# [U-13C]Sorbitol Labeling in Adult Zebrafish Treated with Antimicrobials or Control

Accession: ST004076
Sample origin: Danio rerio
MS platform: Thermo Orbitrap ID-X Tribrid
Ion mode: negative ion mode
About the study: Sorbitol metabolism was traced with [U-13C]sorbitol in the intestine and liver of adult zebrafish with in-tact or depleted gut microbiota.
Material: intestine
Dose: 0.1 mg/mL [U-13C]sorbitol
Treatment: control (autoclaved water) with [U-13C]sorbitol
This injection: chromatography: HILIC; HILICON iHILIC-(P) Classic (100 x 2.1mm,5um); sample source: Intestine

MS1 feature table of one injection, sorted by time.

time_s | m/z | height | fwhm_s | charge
221 | 306.048 | 4.2e3 | 11 | -
221 | 306.050 | 4.1e3 | 7 | -
222 | 131.071 | 1.3e4 | 8 | -
222 | 308.062 | 4.6e3 | 13 | -
224 | 185.010 | 6.2e3 | 7 | 1
224 | 122.025 | 4.5e4 | 9 | 1
224 | 331.079 | 2.8e4 | 7 | 1
224 | 537.235 | 5.2e3 | 13 | -
225 | 68.996 | 9.7e3 | 4 | -
225 | 243.011 | 5.4e3 | 10 | -
225 | 147.030 | 4.8e3 | 10 | -
225 | 114.937 | 4.4e3 | 4 | -
226 | 182.989 | 1.1e5 | 2 | -
226 | 251.079 | 4.7e4 | 8 | 1
226 | 101.025 | 4.6e3 | 3 | -
226 | 243.055 | 4.6e3 | 3 | -
227 | 169.012 | 6.0e3 | 8 | -
227 | 261.025 | 5.3e3 | 11 | -
228 | 114.936 | 9.1e3 | 15 | -
228 | 141.020 | 7.5e3 | 4 | -
228 | 135.035 | 4.4e3 | 10 | -
228 | 88.012 | 6.2e3 | 9 | -
228 | 119.947 | 4.3e3 | 24 | -
229 | 99.009 | 2.4e4 | 5 | -
231 | 120.038 | 1.7e4 | 7 | -
231 | 136.028 | 4.7e3 | 7 | -
231 | 171.116 | 4.2e3 | 3 | -
232 | 173.082 | 1.7e4 | 12 | -
232 | 92.025 | 6.6e3 | 9 | -
233 | 201.126 | 4.2e3 | 6 | -
234 | 135.034 | 6.6e3 | 8 | -
236 | 195.033 | 1.0e5 | 8 | 1
236 | 389.091 | 1.8e4 | 10 | 1
236 | 327.072 | 5.4e3 | 9 | 1
236 | 255.020 | 4.9e3 | 8 | -
236 | 341.124 | 4.6e3 | 21 | -
236 | 442.079 | 4.2e3 | 8 | -
237 | 171.114 | 3.3e4 | 11 | 1
237 | 379.083 | 7.2e3 | 9 | -
237 | 229.050 | 5.3e3 | 5 | -
237 | 255.099 | 5.1e3 | 10 | -
238 | 99.009 | 2.9e4 | 8 | -
238 | 133.050 | 7.5e3 | 14 | -
238 | 205.098 | 1.6e4 | 10 | 1
238 | 87.045 | 5.5e3 | 15 | -
238 | 239.077 | 4.3e3 | 11 | -
239 | 131.035 | 1.2e4 | 17 | -
239 | 229.048 | 1.2e4 | 9 | -
239 | 147.030 | 5.0e3 | 15 | -
240 | 263.023 | 1.2e4 | 10 | 1
240 | 255.097 | 5.5e3 | 10 | -
241 | 193.072 | 5.1e4 | 10 | 1
242 | 89.024 | 5.5e4 | 4 | -
242 | 94.981 | 5.2e4 | 7 | -
242 | 220.064 | 8.2e3 | 11 | -
242 | 114.936 | 7.8e3 | 4 | -
242 | 102.028 | 5.1e3 | 12 | -
243 | 208.985 | 8.7e3 | 27 | -
243 | 142.998 | 4.7e3 | 26 | -
243 | 253.033 | 5.5e3 | 8 | -
243 | 235.118 | 4.4e3 | 10 | -
244 | 182.989 | 1.1e5 | 2 | -
244 | 125.900 | 1.2e4 | 37 | -
244 | 226.012 | 4.7e3 | 22 | -
245 | 71.014 | 7.5e4 | 7 | 1
245 | 94.981 | 6.4e4 | 7 | -
245 | 114.936 | 9.9e3 | 8 | -
245 | 116.929 | 7.0e3 | 6 | -
246 | 227.999 | 4.9e3 | 25 | -
246 | 71.014 | 6.9e4 | 2 | 1
246 | 76.970 | 4.4e3 | 14 | -
247 | 141.019 | 8.3e3 | 10 | -
248 | 201.088 | 5.6e3 | 9 | -
248 | 99.009 | 4.2e4 | 12 | 1
248 | 188.986 | 1.7e4 | 9 | -
249 | 68.996 | 2.4e4 | 17 | -
251 | 123.902 | 3.6e4 | 108 | -
252 | 162.982 | 3.1e4 | 39 | 1
252 | 201.124 | 2.1e4 | 16 | 1
252 | 147.946 | 4.2e3 | 32 | -
253 | 126.905 | 7.5e3 | 9 | -
253 | 143.035 | 5.8e3 | 61 | -
254 | 128.035 | 3.7e4 | 12 | -
255 | 251.103 | 1.0e4 | 11 | 1
255 | 259.129 | 4.3e3 | 10 | -
255 | 343.086 | 1.3e5 | 8 | 1
255 | 288.156 | 8.8e3 | 45 | 1
255 | 141.020 | 6.1e3 | 41 | -
257 | 258.044 | 2.9e4 | 9 | 1
258 | 116.934 | 4.2e3 | 37 | -
259 | 103.040 | 1.2e5 | 3 | -
259 | 143.991 | 1.0e4 | 14 | -
259 | 169.098 | 9.2e3 | 18 | -
259 | 161.913 | 6.3e3 | 10 | -
259 | 209.949 | 6.2e3 | 10 | 1
259 | 254.023 | 5.6e3 | 16 | -
260 | 162.940 | 4.9e3 | 12 | -
261 | 236.005 | 1.5e5 | 21 | 1
261 | 124.984 | 2.9e4 | 8 | -
261 | 231.943 | 8.3e3 | 12 | -
261 | 118.993 | 8.0e3 | 48 | -
261 | 273.076 | 4.6e3 | 12 | -
262 | 147.066 | 1.4e4 | 16 | -
263 | 255.019 | 2.4e4 | 21 | 1
264 | 132.012 | 3.9e4 | 9 | 1
264 | 318.167 | 1.1e4 | 25 | -
264 | 141.020 | 9.9e3 | 24 | -
264 | 254.022 | 9.3e3 | 3 | -
264 | 146.969 | 5.0e3 | 12 | -
264 | 253.031 | 1.2e4 | 34 | -
264 | 226.083 | 6.3e3 | 10 | 1
266 | 389.092 | 6.2e4 | 9 | 1
266 | 217.119 | 3.6e4 | 19 | -
266 | 286.104 | 4.9e3 | 10 | -
266 | 254.024 | 4.8e3 | 12 | -
266 | 99.020 | 4.3e3 | 7 | -
268 | 120.039 | 1.7e4 | 4 | -
268 | 221.030 | 6.9e3 | 10 | -
271 | 99.009 | 3.5e4 | 2 | -
271 | 201.125 | 6.4e3 | 7 | -
271 | 104.043 | 4.6e4 | 8 | -
271 | 118.993 | 5.0e3 | 4 | -
271 | 142.998 | 4.6e3 | 19 | -
272 | 185.043 | 6.6e3 | 12 | -
273 | 130.051 | 2.8e4 | 11 | -
273 | 117.019 | 5.2e3 | 13 | -
273 | 147.030 | 4.6e3 | 5 | -
274 | 99.009 | 4.2e4 | 3 | -
274 | 189.070 | 5.7e3 | 9 | -
274 | 231.550 | 5.6e3 | 4 | -
275 | 226.997 | 1.3e5 | 15 | -
275 | 281.099 | 6.4e4 | 8 | 1
275 | 228.993 | 2.0e4 | 16 | 1
275 | 88.040 | 1.6e4 | 13 | -
275 | 181.071 | 4.7e3 | 10 | -
276 | 149.045 | 4.8e3 | 7 | -
277 | 89.024 | 1.0e5 | 35 | -
277 | 231.549 | 1.1e4 | 10 | -
277 | 174.956 | 4.8e3 | 42 | -
277 | 464.105 | 4.5e3 | 11 | -
277 | 99.009 | 4.7e4 | 7 | -
277 | 73.030 | 3.5e4 | 15 | -
277 | 208.985 | 6.6e3 | 16 | -
278 | 263.023 | 8.7e4 | 8 | 1
278 | 190.035 | 7.7e3 | 15 | -
278 | 278.114 | 4.5e3 | 13 | -
278 | 214.021 | 8.1e3 | 7 | -
278 | 264.026 | 4.3e3 | 9 | 1
279 | 147.030 | 6.6e3 | 11 | -
279 | 226.012 | 5.7e3 | 11 | -
280 | 129.019 | 4.9e4 | 18 | -
280 | 244.130 | 8.4e3 | 14 | -
280 | 142.999 | 6.7e3 | 4 | -
280 | 254.080 | 5.8e3 | 9 | -
280 | 141.021 | 5.0e3 | 4 | -
280 | 152.029 | 4.8e3 | 8 | -
281 | 102.056 | 1.7e4 | 8 | -
281 | 119.037 | 1.1e4 | 18 | -
281 | 99.045 | 7.8e3 | 7 | -
281 | 118.993 | 4.7e3 | 3 | -
281 | 111.009 | 1.7e4 | 15 | -
281 | 173.009 | 1.2e4 | 24 | -
281 | 165.019 | 1.0e4 | 7 | -
281 | 157.098 | 4.9e3 | 8 | -
282 | 143.035 | 1.0e5 | 7 | 1
282 | 99.009 | 5.8e4 | 6 | 1
282 | 129.019 | 4.6e4 | 3 | -
282 | 112.052 | 6.5e3 | 7 | -
283 | 114.937 | 4.5e3 | 4 | -
283 | 270.104 | 4.5e3 | 11 | -
284 | 210.044 | 1.0e4 | 8 | -
284 | 263.041 | 5.7e3 | 12 | -
284 | 88.041 | 4.9e3 | 5 | -
284 | 92.034 | 2.9e4 | 4 | -
284 | 173.010 | 4.3e3 | 9 | -
285 | 206.103 | 5.9e3 | 9 | -
285 | 111.009 | 5.5e3 | 3 | -
286 | 187.043 | 9.0e3 | 2 | -
286 | 182.990 | 2.2e4 | 7 | -
286 | 281.051 | 2.2e4 | 13 | -
286 | 384.153 | 1.5e4 | 7 | 1
286 | 250.078 | 5.2e3 | 14 | -
287 | 103.041 | 1.1e4 | 2 | -
287 | 162.984 | 6.1e3 | 4 | -
288 | 267.063 | 8.7e3 | 11 | -
288 | 73.030 | 6.1e3 | 7 | -
289 | 250.075 | 1.0e4 | 11 | -
289 | 171.029 | 6.7e3 | 16 | 1
289 | 89.009 | 6.3e3 | 6 | -
289 | 89.017 | 4.5e3 | 12 | -
289 | 88.997 | 4.3e3 | 3 | -
289 | 196.028 | 7.5e3 | 11 | -
289 | 201.038 | 7.3e3 | 15 | -
290 | 357.106 | 1.0e5 | 8 | 1
290 | 535.155 | 3.3e4 | 8 | 1
290 | 268.071 | 1.7e4 | 11 | -
290 | 135.031 | 1.6e4 | 5 | -
290 | 303.050 | 1.0e4 | 11 | 1
290 | 498.359 | 9.8e3 | 11 | -
290 | 179.058 | 7.9e3 | 9 | -
290 | 349.077 | 5.5e3 | 12 | -
290 | 268.074 | 1.5e4 | 10 | -
290 | 171.027 | 1.3e4 | 16 | -
290 | 201.040 | 6.3e3 | 12 | -
290 | 625.187 | 4.9e3 | 6 | 1
290 | 196.030 | 4.7e3 | 9 | -
291 | 164.073 | 1.1e4 | 2 | -
291 | 267.081 | 1.8e4 | 7 | 1
291 | 135.031 | 1.7e4 | 7 | 1
291 | 119.037 | 5.2e3 | 5 | -
292 | 179.056 | 1.4e4 | 11 | -
292 | 330.070 | 1.2e4 | 14 | 1
292 | 186.045 | 1.0e4 | 13 | -
292 | 270.083 | 8.2e3 | 10 | -
292 | 173.423 | 4.8e3 | 4 | -
292 | 87.009 | 1.9e4 | 13 | -
292 | 186.047 | 6.8e3 | 11 | -
293 | 92.035 | 8.0e4 | 3 | -
293 | 143.036 | 8.0e3 | 5 | -
293 | 267.088 | 6.6e3 | 9 | -
293 | 210.088 | 6.4e3 | 13 | -
293 | 157.125 | 6.2e3 | 11 | -
293 | 91.029 | 5.1e4 | 12 | -
293 | 267.066 | 1.5e4 | 7 | -
293 | 89.052 | 6.5e3 | 2 | -
293 | 88.989 | 5.0e3 | 10 | -
293 | 470.190 | 4.7e3 | 8 | 1
293 | 90.030 | 4.7e3 | 11 | -
294 | 256.029 | 8.8e3 | 7 | -
294 | 89.040 | 6.6e3 | 4 | -
294 | 89.018 | 6.0e3 | 4 | -
294 | 145.016 | 5.5e3 | 4 | -
294 | 379.088 | 4.9e3 | 11 | -
294 | 187.042 | 6.7e4 | 10 | 1
294 | 255.235 | 9.5e3 | 4 | -
294 | 89.030 | 8.5e3 | 5 | -
294 | 89.051 | 7.4e3 | 7 | -
294 | 89.010 | 6.1e3 | 5 | -
294 | 89.031 | 5.5e3 | 6 | -
294 | 127.004 | 5.1e3 | 3 | -
294 | 131.092 | 4.9e3 | 3 | -
296 | 103.041 | 1.7e4 | 8 | -
296 | 91.032 | 4.2e3 | 4 | -
296 | 147.045 | 1.1e4 | 3 | -
299 | 160.063 | 1.0e4 | 3 | -
299 | 164.068 | 8.8e3 | 5 | -
300 | 305.012 | 5.1e3 | 6 | -
300 | 221.093 | 9.2e3 | 10 | -
300 | 288.157 | 6.5e3 | 25 | 1
301 | 305.009 | 7.8e3 | 11 | -
301 | 88.041 | 4.6e3 | 4 | -
301 | 274.141 | 4.4e3 | 18 | -
302 | 147.066 | 6.0e3 | 9 | -
302 | 94.981 | 5.7e3 | 8 | -
302 | 258.146 | 8.2e3 | 14 | 1
302 | 166.078 | 5.3e3 | 11 | -
303 | 177.041 | 1.4e5 | 8 | 1
303 | 127.004 | 8.5e4 | 8 | -
303 | 73.030 | 2.3e4 | 6 | -
303 | 146.967 | 6.2e3 | 6 | -
303 | 178.044 | 4.6e3 | 9 | -
303 | 246.077 | 4.5e3 | 12 | -
303 | 260.060 | 8.3e3 | 8 | -
303 | 310.115 | 6.3e3 | 12 | -
303 | 134.866 | 4.6e3 | 8 | -
303 | 173.424 | 4.4e3 | 7 | -
304 | 221.095 | 5.3e3 | 8 | -
305 | 226.998 | 1.6e4 | 10 | -
305 | 73.030 | 1.2e4 | 3 | -
305 | 288.159 | 4.9e3 | 6 | -
305 | 160.062 | 1.2e5 | 7 | 1
305 | 147.046 | 1.2e5 | 8 | 1
305 | 125.900 | 6.5e3 | 4 | -
305 | 99.009 | 4.8e3 | 7 | -
306 | 226.077 | 6.2e3 | 12 | -
306 | 165.069 | 6.0e3 | 8 | -
306 | 165.080 | 4.3e3 | 6 | -
306 | 164.076 | 4.5e4 | 9 | 1
306 | 164.076 | 4.3e4 | 8 | 1
306 | 212.090 | 1.0e4 | 31 | 1
306 | 164.081 | 6.4e3 | 3 | -
306 | 389.092 | 5.6e3 | 10 | 1
306 | 165.079 | 4.8e3 | 7 | -
306 | 310.117 | 4.1e3 | 5 | 1
307 | 226.075 | 9.8e3 | 11 | -
307 | 94.981 | 9.1e3 | 2 | -
307 | 246.075 | 6.3e3 | 11 | -
307 | 266.089 | 6.1e3 | 11 | -
307 | 164.080 | 5.7e3 | 11 | -
308 | 125.900 | 8.3e3 | 13 | -
308 | 212.092 | 7.5e3 | 13 | -
308 | 260.062 | 4.3e3 | 10 | -
308 | 317.148 | 4.2e3 | 8 | -
308 | 101.025 | 7.4e3 | 3 | -
309 | 164.077 | 2.0e4 | 11 | -
309 | 164.078 | 9.0e3 | 11 | -
310 | 112.986 | 1.6e5 | 2 | -
310 | 146.966 | 2.7e4 | 12 | -
312 | 149.046 | 1.4e4 | 2 | -
312 | 132.868 | 8.2e3 | 27 | -
313 | 125.900 | 1.5e4 | 5 | -
313 | 216.051 | 6.9e3 | 8 | -
313 | 154.051 | 1.7e4 | 6 | 1
313 | 304.152 | 6.9e3 | 13 | 1
313 | 391.065 | 6.7e3 | 7 | -
314 | 269.067 | 1.9e4 | 6 | 1
314 | 216.053 | 5.0e3 | 7 | -
314 | 345.178 | 4.6e3 | 17 | -
314 | 78.959 | 1.3e4 | 6 | -
314 | 399.083 | 1.1e4 | 5 | -
314 | 162.984 | 5.9e3 | 25 | -
315 | 420.128 | 2.6e4 | 8 | -
315 | 125.001 | 7.1e3 | 6 | -
317 | 422.144 | 1.1e4 | 7 | -
317 | 203.103 | 5.9e3 | 10 | -
317 | 141.020 | 5.7e3 | 19 | -
317 | 134.866 | 4.3e3 | 19 | -
317 | 217.005 | 9.0e3 | 10 | -
318 | 152.002 | 5.5e3 | 6 | -
319 | 217.003 | 1.5e4 | 15 | -
319 | 75.009 | 6.4e3 | 8 | -
319 | 370.135 | 4.5e3 | 6 | -
319 | 187.109 | 2.9e4 | 10 | 1
319 | 217.083 | 8.7e3 | 5 | -
319 | 282.119 | 5.7e3 | 8 | -
319 | 223.101 | 4.5e3 | 8 | -
319 | 238.075 | 4.5e3 | 7 | -
320 | 285.095 | 9.4e4 | 6 | 1
320 | 222.099 | 8.5e4 | 7 | 1
320 | 258.075 | 1.5e4 | 7 | 1
320 | 217.085 | 5.5e3 | 5 | -
320 | 103.040 | 4.3e4 | 8 | -
320 | 286.097 | 4.5e3 | 9 | 1
321 | 116.035 | 6.9e3 | 7 | -
322 | 189.077 | 1.1e4 | 7 | -
322 | 201.113 | 4.5e3 | 5 | -
322 | 124.992 | 3.2e4 | 2 | -
322 | 212.092 | 5.5e3 | 8 | -
322 | 189.078 | 5.2e3 | 7 | -
323 | 351.177 | 1.1e4 | 10 | 1
323 | 199.097 | 5.0e3 | 6 | -
323 | 116.036 | 5.0e3 | 4 | -
323 | 127.077 | 8.9e4 | 5 | 1
324 | 129.019 | 1.1e4 | 2 | -
324 | 226.075 | 6.6e3 | 13 | -
325 | 145.014 | 7.2e4 | 4 | 1
325 | 283.266 | 5.4e3 | 6 | -
325 | 191.020 | 3.1e4 | 5 | 1
326 | 101.025 | 1.1e5 | 10 | -
326 | 129.020 | 1.1e4 | 5 | -
326 | 348.097 | 8.1e3 | 5 | -
326 | 209.969 | 6.8e3 | 12 | -
326 | 121.031 | 4.7e3 | 4 | -
327 | 145.050 | 9.4e3 | 6 | -
327 | 157.125 | 5.8e3 | 14 | -
327 | 149.047 | 4.7e3 | 5 | -
328 | 317.018 | 7.3e3 | 11 | -
328 | 125.991 | 5.0e3 | 10 | -
328 | 202.071 | 4.3e3 | 13 | -
328 | 258.058 | 4.6e3 | 5 | -
329 | 346.082 | 1.1e5 | 9 | 1
329 | 79.957 | 2.2e4 | 9 | -
329 | 255.985 | 1.3e4 | 5 | 1
329 | 180.052 | 5.0e3 | 9 | -
329 | 302.100 | 2.5e4 | 9 | 1
329 | 121.031 | 1.6e4 | 5 | -
329 | 243.081 | 8.6e3 | 8 | -
329 | 175.025 | 5.3e3 | 4 | -
329 | 272.972 | 5.0e3 | 9 | -
330 | 373.092 | 5.4e3 | 5 | -
330 | 357.085 | 4.4e3 | 6 | -
331 | 94.981 | 6.0e4 | 5 | -
331 | 247.093 | 1.3e4 | 10 | -
331 | 270.104 | 6.0e3 | 15 | -
331 | 114.936 | 8.7e3 | 12 | -
331 | 349.092 | 6.6e3 | 9 | -
331 | 209.971 | 4.4e3 | 8 | -
332 | 112.052 | 4.6e3 | 5 | -
332 | 184.073 | 9.1e3 | 10 | -
332 | 307.035 | 5.0e3 | 7 | -
333 | 280.104 | 6.8e4 | 23 | 1
333 | 181.037 | 2.7e4 | 5 | -
333 | 328.046 | 1.8e4 | 8 | 1
333 | 223.094 | 4.6e3 | 8 | -
334 | 124.994 | 1.0e4 | 5 | -
334 | 124.995 | 5.6e3 | 6 | -
334 | 174.958 | 4.2e3 | 8 | -
335 | 181.037 | 2.8e4 | 2 | 1
335 | 202.072 | 6.0e3 | 8 | -
335 | 118.992 | 6.0e3 | 12 | -
335 | 144.030 | 5.8e3 | 10 | -
336 | 150.042 | 8.4e4 | 7 | -
336 | 223.092 | 7.4e3 | 23 | 1
336 | 96.970 | 4.2e3 | 10 | -
336 | 121.031 | 5.8e4 | 5 | -
336 | 187.098 | 4.9e4 | 5 | 1
337 | 130.091 | 5.5e3 | 11 | -
337 | 153.030 | 5.0e3 | 12 | -
338 | 120.038 | 2.9e4 | 18 | -
338 | 125.900 | 1.8e4 | 13 | -
